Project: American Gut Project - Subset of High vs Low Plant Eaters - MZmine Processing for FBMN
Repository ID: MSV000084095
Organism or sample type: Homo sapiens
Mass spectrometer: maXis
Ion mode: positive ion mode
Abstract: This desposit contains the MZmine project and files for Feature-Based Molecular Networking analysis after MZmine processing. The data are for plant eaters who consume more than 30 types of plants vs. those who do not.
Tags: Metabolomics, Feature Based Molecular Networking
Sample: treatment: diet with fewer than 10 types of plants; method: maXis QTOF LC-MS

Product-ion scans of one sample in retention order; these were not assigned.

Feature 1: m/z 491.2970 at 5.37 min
491.2976[100]
489.3182[3]
481.2695[1]
377.2137[1]
351.2013[1]
333.1939[2]
289.1553[1]
284.2690[8]
283.2627[53]
256.2346[2]
239.2245[2]
223.1947[1]
177.1097[2]
166.0901[2]
144.0760[1]
139.0373[2]
133.0872[11]
117.0919[1]
115.0752[2]
102.0681[3]
95.0848[2]
91.0760[1]
89.0594[13]
85.0995[2]
83.0828[1]
81.0704[1]

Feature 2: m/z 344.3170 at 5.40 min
344.3143[79]
342.3081[8]
301.2871[29]
300.2913[100]
285.3080[9]
285.1468[4]
283.2820[11]
282.2779[60]
270.2260[7]
265.2707[11]
264.2738[24]
255.2727[17]
199.1339[11]
183.1739[11]
180.0951[17]
153.0725[17]
146.0715[14]
122.8553[4]
107.0858[8]
90.0533[16]
88.0766[26]
86.0610[14]
81.0711[10]

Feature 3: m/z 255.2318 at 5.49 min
255.2329[100]
179.1423[2]
125.0934[3]
95.0845[4]
83.0865[2]

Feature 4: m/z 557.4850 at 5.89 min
557.4857[100]
513.4542[1]
500.4736[2]
499.4687[4]
320.2073[2]
319.2041[10]
311.3598[1]
275.1679[2]
261.1884[1]

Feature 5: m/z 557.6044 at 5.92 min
557.6039[100]
555.6179[1]
554.5982[3]
513.5561[2]
500.5665[1]
499.5740[3]
319.2730[6]
287.3583[1]
275.2282[2]
261.2422[1]
253.3154[1]
231.1896[1]
177.1861[1]
149.1959[1]
147.1822[1]
119.1367[1]
95.1249[1]
89.0971[1]
81.1055[1]

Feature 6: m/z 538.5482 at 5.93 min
521.5166[3]
311.3595[6]
284.3273[22]
283.3227[100]
89.0784[4]

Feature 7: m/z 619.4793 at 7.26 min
257.2352[2]
256.2333[19]
255.2312[85]
229.2077[2]
228.2033[8]
227.1998[71]
200.1742[12]
199.1685[62]
172.1407[11]
171.1377[100]
95.0858[2]
85.1015[2]
83.0843[3]

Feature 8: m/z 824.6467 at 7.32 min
824.6468[100]
820.5480[1]
284.2650[1]
283.2598[4]
271.2294[1]
255.2341[2]
228.2050[6]
227.2002[45]
199.1698[2]
171.1386[2]

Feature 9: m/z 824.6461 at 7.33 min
824.6483[100]
821.5367[1]
820.5557[2]
525.4705[1]
283.2604[3]
255.2328[4]
229.2098[1]
228.2027[4]
227.2004[41]
199.1689[4]
171.1363[3]
170.1223[1]
119.0854[1]

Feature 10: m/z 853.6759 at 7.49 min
853.6747[100]
851.5732[1]
849.7290[1]
808.0033[1]
312.2950[3]
311.2938[3]
284.2657[2]
283.2628[5]
227.1975[1]

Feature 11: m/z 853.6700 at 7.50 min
853.6724[100]
850.7305[1]
850.6656[1]
849.7285[2]
807.9917[1]
597.4362[1]
312.2953[3]
311.2912[4]
309.2772[1]
284.2658[2]
283.2628[3]
227.2000[1]
149.1330[1]

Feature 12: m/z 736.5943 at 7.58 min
736.5929[100]
733.9814[1]
733.5067[2]
499.4524[1]
368.3636[2]
367.3579[8]
311.2950[2]
283.2669[2]
255.2320[1]
229.1996[1]
228.2033[8]
227.1992[47]
199.1673[1]
195.1419[1]
177.1127[1]
175.1324[1]
143.1071[2]
117.0912[1]
109.1009[1]
95.0891[1]
89.0597[1]
83.0850[1]

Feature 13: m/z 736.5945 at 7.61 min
736.5939[100]
733.5194[1]
724.5115[1]
633.3918[1]
613.4645[1]
509.3729[1]
499.4456[1]
359.2784[1]
339.3409[1]
315.2603[1]
311.2942[6]
299.2631[1]
256.2320[1]
255.2337[2]
237.0735[1]
228.2034[7]
227.1992[38]
225.1879[1]
224.1665[1]
199.1653[2]
184.0688[1]
178.1200[1]
175.1347[1]
171.1356[3]
170.1165[1]
167.1753[1]
165.1352[1]
156.0988[1]
147.1183[1]
143.1080[4]
117.0878[2]
105.0452[1]
99.0796[1]
97.1015[1]
95.0842[1]

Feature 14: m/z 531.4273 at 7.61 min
528.4876[2]
510.4811[5]
467.3389[2]
339.3325[3]
309.2876[2]
257.2281[2]
256.2339[21]
255.2314[93]
254.8469[2]
228.2028[5]
227.2019[32]
225.2207[3]
199.1674[29]
174.1438[3]
173.1436[2]
172.1401[14]
171.1379[100]
139.1440[2]
133.1036[2]
121.1010[2]
109.0988[5]
99.0794[2]
87.0421[2]

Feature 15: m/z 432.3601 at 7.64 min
432.3579[29]
430.3211[3]
415.3430[5]
414.3495[3]
412.3589[3]
403.3215[4]
400.3596[3]
388.0628[3]
311.2898[6]
267.1653[3]
225.1691[4]
217.1241[4]
203.0938[5]
203.0725[3]
191.1072[100]
189.0870[12]
187.0769[3]
184.0880[3]
176.0864[4]
175.1107[3]
167.0676[4]
164.0838[39]
163.0705[4]
158.0699[3]
152.0812[7]
151.0769[9]
150.0686[3]
149.0580[5]
135.0802[5]
122.0713[5]
119.0857[3]
117.0715[4]
111.1150[3]
109.1028[6]
98.9826[34]
85.1019[4]

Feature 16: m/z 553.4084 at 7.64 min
553.4116[100]
551.4217[13]
509.3893[6]
374.3916[7]
333.2436[6]
284.2666[12]
283.2728[11]
267.1478[6]
255.2345[7]
246.1442[7]
241.1930[7]
237.1604[7]
227.2046[19]
225.1849[6]
223.1411[8]
207.1164[7]
198.1407[10]
195.1190[6]
187.1459[12]
175.1465[15]
173.1336[10]
169.0995[8]
168.0895[8]
161.1305[6]
157.1022[8]
149.1315[6]
145.1001[13]
131.0862[14]
126.0981[7]
121.0984[14]
109.0992[17]
107.0852[12]
105.0754[6]
97.1025[7]
95.0849[6]
89.0584[10]

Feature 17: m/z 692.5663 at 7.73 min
692.5661[100]
689.9681[4]
689.4701[2]
675.5182[1]
553.5366[1]
552.5263[2]
443.3405[1]
414.2963[2]
359.3051[1]
339.2700[1]
333.9106[1]
328.2933[1]
312.2976[1]
311.2961[2]
309.2768[2]
285.1839[1]
283.2683[2]
271.2242[1]
262.2551[1]
255.2333[1]
228.1994[2]
227.2331[2]
227.2001[32]
199.1631[1]
195.1272[1]
184.0992[2]
172.1356[1]
171.1361[1]
148.1210[1]
143.1082[2]
137.0997[1]
131.0873[1]
109.0978[1]
98.9896[1]
89.0557[1]
86.0599[1]

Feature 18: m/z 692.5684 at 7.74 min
692.5676[100]
689.4720[3]
689.4247[1]
689.2941[1]
651.5210[1]
552.5904[1]
552.5042[1]
534.5042[1]
414.3002[4]
312.2912[3]
311.2962[5]
298.3120[1]
284.2612[2]
283.2588[1]
271.2270[1]
231.1540[1]
229.2009[1]
228.2036[4]
227.1999[45]
224.8961[1]
199.1693[3]
191.1144[1]
183.1334[1]
165.0885[1]
159.1158[1]
158.1122[1]
143.1054[6]
135.1176[1]
131.0697[1]
123.1023[2]
115.0733[1]
98.9840[1]
85.0967[1]
76.0413[1]

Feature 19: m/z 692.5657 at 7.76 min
692.5658[100]
675.5714[2]
577.5264[1]
577.4761[1]
553.5657[2]
552.5310[4]
534.5212[2]
521.4053[2]
517.5086[2]
453.3091[2]
415.3152[2]
364.2717[2]
340.3191[2]
331.2080[2]
326.2988[3]
312.2996[4]
311.2941[9]
311.2418[2]
308.2552[2]
299.2512[2]
288.1646[2]
285.1788[2]
284.2870[2]
256.2221[3]
255.2272[2]
229.1967[2]
228.2036[7]
227.2003[50]
191.1803[1]
184.0737[2]
173.0931[2]
171.1342[2]
158.0737[2]
130.0638[2]
123.1150[2]
81.0684[2]

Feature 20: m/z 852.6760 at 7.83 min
852.6768[100]
850.6788[1]
849.7366[2]
849.6191[1]
849.5690[1]
848.7278[4]
847.9238[1]
808.0024[4]
613.5084[1]
597.4288[1]
563.9686[1]
553.4971[1]
541.4448[1]
387.3102[1]
355.2289[1]
312.2948[2]
311.2941[12]
310.2766[1]
309.2831[1]
284.2661[5]
283.2608[16]
268.8148[1]
257.2392[1]
256.2336[3]
255.2307[23]
255.1894[1]
228.2012[2]
227.8674[1]
227.2001[19]
199.1685[8]
172.9861[1]
171.1374[3]
149.9296[1]
127.1246[1]
109.0983[1]

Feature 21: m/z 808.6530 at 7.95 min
808.6533[100]
805.6570[1]
805.5687[1]
588.2040[1]
371.3328[1]
352.1798[1]
334.1703[1]
312.3041[1]
311.2948[2]
283.2637[2]
256.2345[1]
255.2309[20]
229.2080[1]
228.2036[2]
227.2007[22]
199.1697[3]
171.1376[2]
143.1138[1]
121.1011[1]
101.0595[1]

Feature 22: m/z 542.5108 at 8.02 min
542.5179[65]
540.5404[15]
540.4252[11]
539.4316[18]
539.3665[11]
525.5045[30]
524.5058[100]
522.4861[18]
507.4925[15]
506.4924[27]
421.2341[10]
406.2062[9]
394.3875[13]
300.3021[10]
288.2859[31]
284.2976[12]
275.1784[10]
272.2632[13]
270.2777[59]
252.2674[47]
250.2553[8]
246.2275[8]
240.2714[20]
240.2244[8]
228.2339[10]
223.2007[9]
211.1423[12]
189.1747[10]
163.1517[10]
163.0731[8]
142.0245[15]
135.1131[9]
125.1239[10]
97.0997[16]
97.0665[9]
95.0851[23]

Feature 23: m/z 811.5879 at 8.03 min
811.5892[100]
809.6499[6]
808.7944[1]
808.6501[10]
807.6409[1]
807.5335[1]
781.7247[1]
615.3683[1]
611.4163[1]
579.3790[1]
566.5200[1]
530.3333[1]
528.3260[1]
493.4673[1]
331.2507[1]
312.3049[1]
311.2917[3]
310.2826[1]
309.2786[3]
283.2570[1]
256.2326[1]
255.2333[1]
248.1522[1]
227.1994[1]
215.1489[1]
200.1689[1]
200.1393[1]
199.1688[2]
175.1519[1]
175.1260[1]
171.1342[2]
117.0949[1]
108.0976[1]
93.0644[1]
90.0923[1]

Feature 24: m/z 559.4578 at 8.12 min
557.5320[18]
556.5324[30]
540.5270[6]
539.5230[26]
539.4733[2]
538.5203[59]
521.5176[6]
520.5087[13]
289.2920[2]
288.2885[7]
284.2672[4]
283.2620[21]
271.2863[4]
270.2774[25]
268.2670[6]
255.2310[17]
253.2715[6]
252.2695[18]
240.2689[9]
228.2047[11]
227.1999[100]
227.1594[2]
199.1694[10]
171.1369[17]
125.0877[2]
124.0853[11]
111.1150[2]
109.1013[7]
97.1003[3]
95.0863[7]
83.0864[3]
81.0694[4]

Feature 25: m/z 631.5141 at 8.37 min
283.2604[4]
257.2365[2]
256.2358[14]
255.2308[100]
229.2056[3]
228.2021[10]
227.1996[90]
199.1684[4]

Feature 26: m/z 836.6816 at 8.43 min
836.6841[100]
834.6669[11]
833.7206[3]
833.6150[1]
832.7233[2]
832.5925[1]
557.3745[1]
310.2814[4]
309.2791[19]
284.2663[3]
283.2633[11]
256.2297[2]
255.2325[6]
228.2042[5]
227.2004[35]

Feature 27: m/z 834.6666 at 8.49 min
834.6649[39]
832.7197[17]
312.2981[2]
311.2865[6]
310.2807[22]
309.2776[75]
283.2582[5]
255.2326[2]
228.2031[17]
227.1990[100]
183.1758[3]

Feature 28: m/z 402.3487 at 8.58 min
402.3493[100]
400.3746[3]
400.2874[2]
359.2921[2]
345.7069[2]
192.1158[2]
191.1060[11]
178.0931[4]
177.0913[32]
176.0852[2]
165.0893[2]
163.0750[5]
162.0970[1]
161.1376[2]
150.0922[2]
150.0639[4]
149.0608[3]
143.0872[1]
142.0772[2]
139.0675[3]
138.0685[15]
137.1346[1]
137.0593[42]
136.0517[6]
135.0835[2]
121.0682[8]
119.0853[2]
119.0502[1]
117.0705[1]
109.0991[2]
109.0625[3]
107.0461[2]
97.0996[2]
83.0881[2]
81.0695[1]
79.0558[4]

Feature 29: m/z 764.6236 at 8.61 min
764.6235[72]
762.6104[2]
762.5701[3]
761.5837[2]
569.4054[3]
513.3435[2]
457.2728[3]
415.3456[3]
312.2975[7]
311.2934[27]
285.2712[3]
284.2681[15]
283.2627[100]
256.2329[3]
255.2318[31]
228.2051[11]
227.1999[90]
200.1716[5]
199.1673[19]
109.1007[3]
95.0871[4]

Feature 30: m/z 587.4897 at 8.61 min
585.5368[6]
585.4986[3]
585.3873[6]
584.5040[11]
567.5146[9]
566.5133[19]
542.5109[5]
525.5090[12]
525.4653[4]
524.5654[3]
524.5042[27]
506.4949[7]
477.4845[6]
476.5056[4]
395.3817[5]
311.3138[4]
311.2901[3]
288.2775[3]
285.2678[3]
284.2682[3]
283.2603[20]
256.2319[21]
255.2318[92]
253.2690[5]
252.2708[5]
240.2733[3]
228.2023[13]
227.1999[100]
200.1720[8]
199.1704[28]
171.1396[7]
109.0998[8]
97.0998[3]
95.0875[8]
85.1034[3]
82.9863[3]

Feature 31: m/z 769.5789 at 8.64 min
769.5785[100]
767.6384[1]
752.2158[1]
569.4296[1]
555.4059[1]
554.4054[1]
425.2677[1]
336.1692[1]
335.2691[1]
313.3049[1]
312.2931[2]
311.2945[30]
310.2818[5]
309.2771[31]
284.2665[1]
283.2657[3]
280.3451[1]
228.2030[3]
227.2008[42]
223.1858[1]
199.1690[4]
164.0699[1]
117.0914[1]
98.8783[1]
85.0992[1]
81.0706[1]

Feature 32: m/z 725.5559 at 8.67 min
725.5562[100]
311.3011[1]
284.2638[1]
227.2010[1]

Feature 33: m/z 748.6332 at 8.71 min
748.6292[100]
746.7339[1]
746.6943[2]
746.6187[8]
746.3973[1]
745.5471[2]
745.5077[1]
637.8728[1]
547.4108[1]
447.2463[1]
417.2881[1]
387.3204[1]
368.1863[1]
341.2866[1]
311.3062[1]
310.2845[3]
309.2784[25]
284.2763[3]
283.2617[13]
256.2253[2]
255.2353[12]
228.2023[3]
228.1566[1]
227.1989[41]
200.1720[1]
199.1314[1]
183.1724[1]
180.1214[1]
175.1508[1]
135.1205[2]
125.0981[1]
107.0525[1]
101.0596[1]
87.0423[1]
83.0849[1]

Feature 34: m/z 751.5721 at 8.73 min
751.5710[100]
749.6337[10]
748.6308[25]
747.5135[1]
551.3967[1]
469.3148[1]
309.2797[1]
283.2646[2]
255.2311[2]
228.2053[1]
227.2022[3]

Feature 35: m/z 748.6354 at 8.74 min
748.6326[100]
746.6138[18]
746.5206[2]
745.0086[2]
715.2277[2]
604.9813[1]
565.5745[2]
555.3477[2]
552.3917[3]
551.3030[2]
470.3140[3]
469.3206[3]
441.3622[1]
359.2745[2]
310.2744[10]
309.2782[65]
285.2540[3]
284.2670[3]
283.3151[2]
283.2635[13]
271.1012[2]
269.2542[2]
255.2292[5]
236.1323[2]
229.2005[3]
228.2039[4]
227.2000[71]
215.1065[2]
149.1352[2]
101.0120[2]
97.0987[2]
83.0873[2]

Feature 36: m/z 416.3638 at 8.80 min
416.3642[89]
414.3810[3]
289.2206[2]
219.1416[2]
205.1194[7]
192.1093[4]
191.1058[15]
189.1234[3]
177.0935[9]
165.0868[2]
164.0820[2]
163.0721[4]
162.0666[2]
159.0761[4]
152.0792[8]
151.0752[100]
150.0680[12]
132.0876[2]
128.0624[2]
123.0801[16]
122.0736[7]
111.0437[3]
107.0498[6]

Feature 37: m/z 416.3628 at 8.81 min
416.3642[100]
414.3787[3]
205.1190[9]
191.1050[19]
177.0913[11]
164.0822[2]
152.0790[10]
151.0750[98]
150.0676[13]
137.0604[3]
135.0782[2]
123.0799[8]
122.0728[4]
95.0833[3]

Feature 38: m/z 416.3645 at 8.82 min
416.3642[100]
205.1225[8]
201.1249[2]
191.1062[20]
178.0945[2]
177.0890[12]
164.0831[2]
163.0744[2]
152.0780[7]
151.0750[77]
150.0672[10]
137.0582[2]
135.0802[2]
123.0806[5]
122.0715[2]

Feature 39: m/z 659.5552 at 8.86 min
360.2986[5]
359.2943[9]
341.2831[3]
311.2923[9]
309.2590[2]
299.2621[5]
285.2693[3]
284.2662[19]
283.2623[91]
265.2504[4]
256.2358[13]
255.2324[85]
228.2038[6]
227.2008[100]
195.1400[4]
163.1468[3]
159.1154[2]
149.1338[7]
147.1158[3]
137.1335[3]
97.1013[3]
95.0848[2]
83.0878[2]
81.0699[6]

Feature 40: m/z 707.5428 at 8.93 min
707.5430[100]
705.6041[1]
705.5472[1]
704.6044[1]
704.5378[2]
704.4908[1]
605.2505[1]
507.3654[1]
434.2896[1]
322.1677[1]
310.2812[1]
227.1982[1]
81.0744[1]
